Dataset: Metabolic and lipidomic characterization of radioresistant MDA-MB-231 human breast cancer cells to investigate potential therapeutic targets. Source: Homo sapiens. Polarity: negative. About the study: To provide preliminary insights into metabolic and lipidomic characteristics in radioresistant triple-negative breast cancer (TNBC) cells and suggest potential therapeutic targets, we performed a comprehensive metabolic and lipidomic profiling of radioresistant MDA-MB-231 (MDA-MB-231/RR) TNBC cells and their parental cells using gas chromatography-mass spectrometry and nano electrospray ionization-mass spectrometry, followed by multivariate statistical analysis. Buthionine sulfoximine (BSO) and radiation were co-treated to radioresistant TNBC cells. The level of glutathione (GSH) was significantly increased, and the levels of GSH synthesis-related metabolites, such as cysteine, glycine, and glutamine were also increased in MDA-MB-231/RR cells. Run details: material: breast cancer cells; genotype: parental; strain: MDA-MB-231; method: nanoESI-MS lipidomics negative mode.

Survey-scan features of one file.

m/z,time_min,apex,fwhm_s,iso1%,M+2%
535.1,0.38,1.2e4,5,-,-
564.3,0.38,1.2e4,2,-,-
561.1,0.38,8.3e3,3,-,-
748.6,0.38,4.5e3,5,66,-
580.6,0.38,4.2e3,13,-,-
1067.1,0.38,4.2e3,15,-,-
585.1,0.38,1.3e4,4,-,-
590.2,0.38,4.7e3,10,-,-
536.2,0.38,8.2e3,13,-,-
560.6,0.38,6.2e3,3,-,-
539.0,0.38,6.0e3,12,-,-
835.9,0.38,5.3e3,1,-,-
760.2,0.39,8.8e3,1,-,-
537.8,0.39,5.1e3,2,-,-
567.2,0.39,4.5e3,2,-,-
558.4,0.39,4.4e3,1,-,-
888.6,0.39,4.2e3,6,-,-
788.0,0.39,8.5e3,6,-,-
807.6,0.39,6.7e3,11,-,-
582.9,0.39,6.5e3,10,-,-
538.1,0.39,6.3e3,9,-,-
596.2,0.39,6.0e3,7,-,-
509.2,0.39,5.8e3,8,-,-
592.2,0.39,5.3e3,11,-,-
550.2,0.39,4.4e3,9,-,-
568.2,0.39,6.8e3,6,-,-
510.9,0.39,5.9e3,4,49,-
563.3,0.39,1.6e4,3,-,-
611.3,0.39,5.6e3,6,-,-
565.1,0.40,1.2e4,10,-,-
583.9,0.40,6.7e3,8,-,-
863.6,0.40,6.0e3,7,-,-
567.2,0.40,4.6e3,7,-,-
534.3,0.40,5.0e3,12,-,-
595.6,0.40,4.9e3,2,-,-
790.6,0.40,4.9e3,3,-,-
818.4,0.40,4.9e3,4,-,-
789.7,0.40,5.3e3,4,-,-
595.9,0.41,5.3e3,3,-,-
610.8,0.41,6.9e3,26,-,-
835.6,0.41,6.3e3,3,-,-
535.0,0.41,1.1e4,8,-,-
564.8,0.41,1.0e4,2,-,-
558.8,0.41,6.9e3,5,-,-
582.2,0.41,5.3e3,4,-,-
534.6,0.41,6.4e3,1,-,-
536.7,0.41,1.2e4,1,-,-
760.3,0.41,9.9e3,14,-,-
586.8,0.42,9.1e3,11,-,-
586.2,0.42,7.7e3,9,-,-
583.4,0.42,6.9e3,25,-,-
608.9,0.42,6.7e3,1,-,-
537.3,0.42,1.3e4,2,-,-
885.6,0.42,9.1e3,4,-,-
566.3,0.42,7.2e3,2,-,-
809.7,0.42,4.9e3,1,-,-
611.9,0.42,4.5e3,5,-,-
560.7,0.43,6.9e3,2,-,-
562.1,0.43,8.5e3,13,-,-
887.6,0.43,6.4e3,2,-,-
509.0,0.43,6.4e3,7,-,-
612.0,0.43,5.5e3,14,-,-
592.2,0.43,5.2e3,5,-,-
784.1,0.43,4.9e3,3,-,-
758.1,0.43,4.8e3,3,-,-
609.1,0.43,6.5e3,5,-,-
835.6,0.43,6.0e3,4,-,-
595.2,0.43,5.7e3,2,-,-
580.2,0.43,4.9e3,8,-,-
584.6,0.43,1.2e4,5,-,-
566.1,0.43,8.6e3,13,-,-
787.5,0.43,7.5e3,6,-,-
606.9,0.43,5.3e3,9,-,-
774.6,0.43,4.3e3,2,-,-
747.6,0.43,6.4e3,3,70,-
785.9,0.44,1.3e4,10,-,-
789.5,0.44,6.7e3,10,-,-
595.1,0.44,5.6e3,7,-,-
582.0,0.44,4.8e3,4,-,-
587.0,0.44,8.1e3,2,-,-
863.6,0.44,6.3e3,4,-,-
616.1,0.44,6.3e3,4,-,-
608.8,0.45,7.2e3,6,-,-
818.4,0.45,5.0e3,4,-,-
564.4,0.45,1.2e4,3,-,-
565.4,0.45,8.8e3,1,-,-
759.6,0.45,6.0e3,4,-,-
561.6,0.45,5.7e3,3,-,-
537.0,0.45,1.4e4,4,43,-
594.2,0.45,1.2e4,9,-,-
886.6,0.45,5.7e3,6,-,-
761.7,0.45,5.1e3,2,-,-
560.0,0.45,5.2e3,4,-,-
561.2,0.46,8.1e3,6,-,-
836.5,0.46,5.1e3,10,56,-
615.7,0.46,4.7e3,6,-,-
786.4,0.46,1.3e4,5,62,-
887.6,0.46,7.2e3,3,-,-
887.7,0.46,6.7e3,1,-,-
761.5,0.46,6.3e3,6,-,-
